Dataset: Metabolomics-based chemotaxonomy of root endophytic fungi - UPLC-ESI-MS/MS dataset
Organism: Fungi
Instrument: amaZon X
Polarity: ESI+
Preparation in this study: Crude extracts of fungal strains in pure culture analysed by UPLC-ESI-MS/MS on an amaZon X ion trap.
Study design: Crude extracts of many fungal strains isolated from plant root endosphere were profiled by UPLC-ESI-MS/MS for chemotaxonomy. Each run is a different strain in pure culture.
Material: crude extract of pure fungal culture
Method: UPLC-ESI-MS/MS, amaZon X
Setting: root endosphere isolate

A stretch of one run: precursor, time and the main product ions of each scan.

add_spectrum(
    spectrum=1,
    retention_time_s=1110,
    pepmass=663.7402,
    peaks=[(493.1248,2),(495.2427,14),(496.1907,5),(550.7605,3),(551.2650,61),(551.8322,4),(552.2523,22),(553.0927,4),(564.7209,4),(565.7247,2),(598.8658,2),(607.2847,100),(608.3071,41),(609.3051,8),(635.8378,2),(640.4355,3),(647.3599,28),(648.3350,15)]
)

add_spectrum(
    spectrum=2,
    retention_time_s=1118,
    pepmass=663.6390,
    peaks=[(495.2428,19),(496.2943,3),(550.7418,3),(551.2639,67),(552.2482,26),(552.4990,2),(553.3502,3),(564.6705,2),(605.2501,2),(607.3008,100),(607.7974,2),(608.3136,44),(609.3153,7),(647.3062,20),(647.4666,6),(648.3806,11),(649.3841,3)]
)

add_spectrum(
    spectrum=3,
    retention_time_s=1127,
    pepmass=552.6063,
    peaks=[(359.8914,12),(361.8825,100),(362.8773,15),(471.6606,7),(472.7380,9),(474.1026,9),(490.3188,7),(490.7076,7),(491.0481,11),(491.4148,12),(491.7253,9),(492.2912,12),(492.5748,7),(493.1208,14),(495.1970,12),(522.9979,11),(523.2820,7),(523.7222,14)]
)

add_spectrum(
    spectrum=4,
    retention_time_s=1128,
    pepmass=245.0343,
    peaks=[(120.0637,18),(153.0841,3),(170.1468,6),(172.1781,3),(172.9846,100),(173.9589,5),(184.0194,9),(185.8968,4),(198.9128,3),(201.9097,9),(203.9264,9),(204.8206,4),(208.2100,6),(214.0206,4),(215.8818,7),(216.8703,3),(217.1061,3),(229.0152,10)]
)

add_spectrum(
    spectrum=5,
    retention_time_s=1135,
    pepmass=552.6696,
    peaks=[(359.9085,12),(361.8726,100),(362.8848,15),(471.6619,13),(473.4357,12),(473.7913,13),(475.7437,10),(477.0998,11),(491.2281,11),(491.7003,15),(492.0826,12),(492.4131,9),(493.0149,21),(522.8744,9),(523.5708,14),(523.8289,11),(524.1058,9),(552.6764,16)]
)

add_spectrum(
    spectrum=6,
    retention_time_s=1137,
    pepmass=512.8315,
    peaks=[(471.6904,56),(473.1329,63),(473.8493,52),(484.6741,81),(485.6616,97),(487.7341,51),(489.2762,54),(490.9657,49),(491.4004,62),(492.0028,100),(492.5890,69),(493.0246,64),(494.0076,80),(494.5059,71),(494.8899,95),(495.4803,50),(496.3467,69),(506.3618,55)]
)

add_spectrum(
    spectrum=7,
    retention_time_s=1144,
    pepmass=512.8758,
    peaks=[(304.0332,55),(466.7720,42),(471.1485,49),(473.8655,68),(474.7742,56),(485.9114,66),(486.4938,57),(487.9943,100),(491.8120,49),(492.1931,74),(492.9954,64),(493.7318,71),(494.3707,39),(495.5543,48),(495.7518,39),(496.1544,54),(497.3275,57),(510.9915,45)]
)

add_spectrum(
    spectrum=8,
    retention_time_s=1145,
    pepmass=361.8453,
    peaks=[(131.0204,4),(153.8640,8),(171.9896,8),(215.0181,3),(232.8647,15),(261.8969,22),(315.8329,5),(318.0529,24),(321.0215,16),(326.9918,13),(334.8462,9),(342.2720,100),(343.1473,8),(343.9363,13),(344.0886,9),(344.8746,23),(346.8925,5),(360.2979,5)]
)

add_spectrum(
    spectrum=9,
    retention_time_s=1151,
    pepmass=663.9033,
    peaks=[(492.3658,3),(495.1086,5),(496.2039,11),(551.2340,98),(551.4188,8),(552.2223,33),(553.2543,8),(607.2485,100),(607.4688,13),(608.3053,37),(609.3303,7),(609.8061,6),(641.5842,4),(644.4283,3),(647.1818,4),(647.4086,3),(648.2925,4),(658.7093,6)]
)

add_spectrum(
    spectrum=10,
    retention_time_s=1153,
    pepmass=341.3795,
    peaks=[(108.8693,46),(123.0530,17),(130.0844,87),(145.1111,7),(153.1161,33),(171.1764,16),(173.1769,18),(196.9577,9),(215.2213,36),(235.1159,46),(265.2094,43),(267.2476,33),(272.0180,7),(285.0206,17),(296.9910,34),(306.8661,67),(319.9937,40),(328.0531,100)]
)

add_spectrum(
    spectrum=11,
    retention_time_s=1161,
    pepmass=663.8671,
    peaks=[(460.2721,2),(495.2088,19),(496.2821,7),(551.2714,64),(552.2692,20),(552.6279,5),(553.1082,5),(566.5017,2),(607.2853,100),(608.2939,54),(609.2455,12),(647.5238,5)]
)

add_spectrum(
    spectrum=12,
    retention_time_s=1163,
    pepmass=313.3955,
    peaks=[(103.0453,14),(109.0762,35),(116.0839,24),(117.0797,32),(129.1115,23),(137.1636,27),(163.0842,22),(182.1465,16),(219.1156,25),(221.2159,23),(239.0912,100),(239.2086,39),(257.3059,43),(265.9288,17),(293.8657,44),(295.8312,17),(295.9637,13),(299.2769,80)]
)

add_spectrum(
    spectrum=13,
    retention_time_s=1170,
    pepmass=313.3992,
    peaks=[(108.9567,58),(123.0836,27),(135.0212,11),(178.2092,12),(187.1734,4),(195.1460,21),(211.8980,26),(220.2704,13),(229.1467,15),(239.0219,26),(239.2367,12),(257.2577,100),(259.1136,9),(283.9573,9),(284.8333,9),(294.0532,15),(296.0842,14),(309.2938,2)]
)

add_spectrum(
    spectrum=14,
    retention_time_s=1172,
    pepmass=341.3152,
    peaks=[(117.0216,42),(136.9725,29),(162.9887,19),(173.0802,12),(201.0520,16),(207.9904,38),(285.2671,100),(293.7711,51),(295.7085,15),(296.0241,32),(306.3644,16),(312.8962,41),(316.9474,5),(322.7082,43),(323.8980,62),(333.3062,66)]
)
